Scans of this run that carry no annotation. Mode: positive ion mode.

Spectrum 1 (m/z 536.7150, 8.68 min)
115.074   0.229 | 117.089   0.380 | 175.137   0.377 | 176.143   0.185 | 186.125   0.188 | 256.272   0.236 | 282.276   0.743 | 283.281   0.288 | 339.328   1.000 | 340.330   0.390

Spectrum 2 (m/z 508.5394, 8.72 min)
81.071   0.028 | 142.028   0.032 | 183.179   0.034 | 256.266   0.164 | 257.273   0.039 | 284.296   0.054 | 390.340   0.034 | 506.255   0.035 | 506.569   0.032 | 508.545   1.000

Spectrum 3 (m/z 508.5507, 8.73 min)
157.127   0.029 | 177.168   0.039 | 228.177   0.031 | 241.209   0.031 | 256.264   0.046 | 284.300   0.056 | 291.255   0.031 | 339.279   0.030 | 477.410   0.037 | 508.546   1.000

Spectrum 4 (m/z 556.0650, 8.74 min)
111.117   0.611 | 158.091   0.593 | 175.131   0.685 | 333.177   0.704 | 340.799   0.574 | 372.109   1.000 | 552.415   0.704 | 553.344   0.611 | 553.834   0.556 | 554.415   0.852

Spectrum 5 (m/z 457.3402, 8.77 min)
132.100   0.085 | 170.153   0.093 | 273.182   0.076 | 311.297   0.090 | 353.236   0.070 | 370.040   0.090 | 397.356   0.067 | 448.877   0.070 | 455.326   0.079 | 457.347   1.000

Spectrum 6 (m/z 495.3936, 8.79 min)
98.984   1.000 | 116.996   0.180 | 233.144   0.059 | 267.174   0.111 | 277.056   0.061 | 435.362   0.452 | 436.367   0.107 | 449.746   0.064 | 457.337   0.208 | 493.543   0.087

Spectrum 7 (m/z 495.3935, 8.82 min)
81.068   0.037 | 98.984   1.000 | 115.052   0.045 | 116.995   0.134 | 231.138   0.062 | 267.175   0.188 | 435.358   0.150 | 436.362   0.286 | 457.347   0.072 | 493.548   0.052

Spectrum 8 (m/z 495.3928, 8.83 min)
89.058   0.040 | 98.984   1.000 | 99.987   0.036 | 116.997   0.070 | 267.173   0.168 | 435.360   0.270 | 457.346   0.163 | 488.445   0.038 | 492.505   0.039 | 493.226   0.080

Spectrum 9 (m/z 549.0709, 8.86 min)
99.080   0.175 | 108.086   0.328 | 117.090   1.000 | 175.134   0.844 | 176.135   0.164 | 198.917   0.196 | 215.167   0.156 | 233.175   0.317 | 493.998   0.124 | 546.380   0.127

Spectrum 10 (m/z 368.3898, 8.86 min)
111.116   0.065 | 149.058   0.060 | 155.083   0.068 | 161.132   0.083 | 166.157   0.065 | 183.188   0.143 | 294.317   0.101 | 307.339   0.101 | 350.322   0.101 | 368.385   1.000

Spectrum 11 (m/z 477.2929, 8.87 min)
98.984   1.000 | 116.995   0.112 | 267.107   0.018 | 267.173   0.149 | 268.177   0.025 | 309.102   0.016 | 365.166   0.022 | 421.234   0.027 | 435.358   0.147 | 436.367   0.048

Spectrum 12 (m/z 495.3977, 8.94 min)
98.984   1.000 | 230.147   0.049 | 267.173   0.116 | 268.165   0.053 | 336.259   0.041 | 435.356   0.207 | 457.343   0.133 | 492.389   0.053 | 493.244   0.040 | 493.542   0.039

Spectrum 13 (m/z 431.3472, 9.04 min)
98.953   0.022 | 98.984   1.000 | 113.135   0.030 | 116.994   0.134 | 151.078   0.031 | 165.092   0.036 | 167.073   0.085 | 267.168   0.024 | 429.285   0.124 | 429.383   0.023

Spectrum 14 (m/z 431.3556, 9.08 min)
98.984   1.000 | 116.995   0.046 | 165.090   0.113 | 167.071   0.057 | 193.086   0.023 | 205.119   0.027 | 267.175   0.038 | 429.247   0.024 | 429.281   0.060 | 429.372   0.043

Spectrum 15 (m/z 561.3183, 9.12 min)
124.087   0.120 | 281.298   0.197 | 282.280   1.000 | 283.284   0.036 | 299.304   0.073 | 309.330   0.142 | 310.311   0.942 | 327.335   0.129 | 559.377   0.124 | 561.324   0.103

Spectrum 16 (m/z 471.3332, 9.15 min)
139.115   0.101 | 213.014   0.067 | 219.104   0.052 | 371.373   0.080 | 425.410   0.061 | 427.267   0.086 | 427.352   0.064 | 469.314   0.089 | 469.351   0.055 | 471.329   1.000

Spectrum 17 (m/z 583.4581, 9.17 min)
87.045   0.090 | 117.092   0.504 | 175.137   0.246 | 198.911   0.137 | 233.177   0.092 | 268.305   0.103 | 331.951   0.100 | 558.014   0.237 | 580.251   0.194 | 583.453   1.000

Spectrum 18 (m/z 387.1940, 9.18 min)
80.948   0.689 | 136.040   0.622 | 167.057   0.533 | 295.190   0.556 | 339.347   0.933 | 340.354   0.600 | 341.198   0.911 | 371.226   0.600 | 385.258   1.000 | 385.338   0.578

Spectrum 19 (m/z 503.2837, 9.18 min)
162.900   0.088 | 190.901   0.075 | 267.880   0.085 | 389.325   0.083 | 430.381   0.116 | 457.270   0.295 | 458.279   0.142 | 500.458   0.129 | 501.327   0.171 | 503.282   1.000

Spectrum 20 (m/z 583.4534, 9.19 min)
117.093   0.093 | 175.134   0.155 | 234.179   0.153 | 558.011   0.310 | 580.252   0.116 | 580.586   0.112 | 581.283   0.209 | 581.402   0.166 | 581.921   0.081 | 583.453   1.000

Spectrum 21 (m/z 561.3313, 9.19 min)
124.087   0.211 | 281.291   0.135 | 282.279   0.911 | 299.304   0.262 | 309.321   0.089 | 310.279   0.089 | 310.311   1.000 | 327.341   0.115 | 559.376   0.756 | 561.324   0.616

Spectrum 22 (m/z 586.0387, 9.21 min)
77.059   0.179 | 108.085   0.175 | 117.091   0.604 | 146.114   0.302 | 175.133   0.368 | 233.177   0.260 | 558.024   0.610 | 582.874   0.175 | 583.457   0.312 | 586.045   1.000

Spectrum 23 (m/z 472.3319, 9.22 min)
98.985   1.000 | 100.051   0.097 | 165.094   0.157 | 203.101   0.236 | 231.148   0.132 | 249.263   0.151 | 425.289   0.116 | 427.354   0.129 | 470.366   0.104 | 472.337   0.336

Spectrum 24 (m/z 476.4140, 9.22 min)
98.984   1.000 | 116.993   0.112 | 137.057   0.037 | 151.075   0.031 | 267.174   0.188 | 268.174   0.027 | 431.353   0.154 | 432.347   0.040 | 435.363   0.063 | 436.358   0.036

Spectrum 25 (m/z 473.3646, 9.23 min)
98.984   1.000 | 116.995   0.086 | 167.067   0.076 | 203.108   0.072 | 267.175   0.277 | 428.361   0.068 | 431.350   0.126 | 435.368   0.237 | 471.288   0.073 | 471.326   0.675

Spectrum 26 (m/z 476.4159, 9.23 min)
98.985   1.000 | 116.996   0.071 | 166.097   0.033 | 231.141   0.033 | 267.176   0.145 | 269.195   0.028 | 428.372   0.035 | 431.351   0.090 | 435.361   0.187 | 436.369   0.038

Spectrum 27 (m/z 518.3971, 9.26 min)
84.044   1.000 | 98.983   0.415 | 165.092   0.265 | 207.797   0.165 | 267.169   0.119 | 435.363   0.390 | 480.327   0.177 | 515.353   0.476 | 516.317   0.162 | 516.358   0.473

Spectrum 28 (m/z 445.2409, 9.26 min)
97.080   0.055 | 109.120   0.050 | 149.023   0.102 | 165.092   0.092 | 185.077   0.044 | 213.181   0.048 | 399.229   0.057 | 429.102   0.065 | 443.302   0.211 | 445.246   1.000

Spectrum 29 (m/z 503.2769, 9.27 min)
151.114   0.072 | 169.084   0.067 | 284.811   0.072 | 325.349   0.077 | 332.962   0.088 | 458.272   0.119 | 500.454   0.119 | 501.343   0.227 | 501.382   0.131 | 503.280   1.000

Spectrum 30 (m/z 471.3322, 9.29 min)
125.134   0.066 | 140.155   0.077 | 159.117   0.072 | 203.971   0.077 | 217.124   0.063 | 385.742   0.070 | 444.054   0.059 | 456.356   0.068 | 469.315   0.072 | 471.327   1.000

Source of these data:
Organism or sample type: Homo sapiens
MS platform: maXis impact HD
Sample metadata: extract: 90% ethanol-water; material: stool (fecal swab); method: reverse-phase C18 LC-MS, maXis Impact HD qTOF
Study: American Gut Phase 1 - Metabolomics
